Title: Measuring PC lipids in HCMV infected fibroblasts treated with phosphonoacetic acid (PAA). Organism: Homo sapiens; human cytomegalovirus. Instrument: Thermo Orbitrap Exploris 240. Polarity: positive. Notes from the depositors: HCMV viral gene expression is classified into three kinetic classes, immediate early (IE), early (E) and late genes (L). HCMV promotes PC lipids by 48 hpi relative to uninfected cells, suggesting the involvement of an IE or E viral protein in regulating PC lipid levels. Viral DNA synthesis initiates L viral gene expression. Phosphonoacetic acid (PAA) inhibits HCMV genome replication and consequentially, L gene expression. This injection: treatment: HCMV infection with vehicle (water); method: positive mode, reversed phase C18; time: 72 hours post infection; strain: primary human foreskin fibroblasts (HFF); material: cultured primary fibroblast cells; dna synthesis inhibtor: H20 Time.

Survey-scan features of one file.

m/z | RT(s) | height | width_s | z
584.4732 | 959 | 7.1e4 | 16 | -
430.3892 | 960 | 1.6e5 | 16 | -
707.4914 | 960 | 7.5e4 | 32 | -
230.2114 | 960 | 7.2e4 | 34 | -
561.1586 | 960 | 6.7e4 | 16 | -
719.4365 | 961 | 9.6e4 | 60 | -
438.3786 | 961 | 7.3e4 | 11 | -
444.4046 | 961 | 7.0e4 | 4 | -
220.2060 | 962 | 6.3e4 | 24 | -
251.1642 | 962 | 6.2e4 | 11 | -
530.4202 | 963 | 8.6e4 | 16 | -
738.5496 | 963 | 8.2e4 | 123 | -
468.0051 | 964 | 9.8e4 | 20 | -
687.2017 | 964 | 7.8e4 | 28 | -
367.3765 | 965 | 1.9e5 | 47 | -
589.1903 | 965 | 8.4e4 | 8 | -
614.4832 | 966 | 6.7e4 | 12 | -
780.5687 | 966 | 6.6e4 | 8 | -
862.6470 | 967 | 8.6e4 | 32 | -
908.2578 | 967 | 8.6e4 | 13 | -
562.2815 | 967 | 8.2e4 | 17 | -
266.2226 | 967 | 7.6e4 | 27 | -
574.4463 | 967 | 6.8e4 | 8 | -
682.4859 | 967 | 6.5e4 | 7 | -
447.3467 | 968 | 7.8e4 | 38 | -
533.4025 | 968 | 6.8e4 | 14 | -
496.0366 | 969 | 7.4e4 | 8 | -
304.2286 | 969 | 7.1e4 | 13 | -
699.2561 | 971 | 9.3e4 | 26 | -
626.2821 | 971 | 8.5e4 | 65 | -
279.0933 | 973 | 2.1e5 | 21 | -
575.1749 | 973 | 1.0e5 | 35 | -
431.2375 | 973 | 7.4e4 | 15 | -
213.2042 | 973 | 7.1e4 | 43 | -
217.1070 | 973 | 7.8e4 | 36 | -
872.6508 | 974 | 8.9e4 | 23 | -
210.1852 | 974 | 8.7e4 | 21 | -
209.1649 | 974 | 6.7e4 | 7 | -
592.4572 | 975 | 6.6e4 | 8 | -
612.1823 | 976 | 7.7e4 | 8 | -
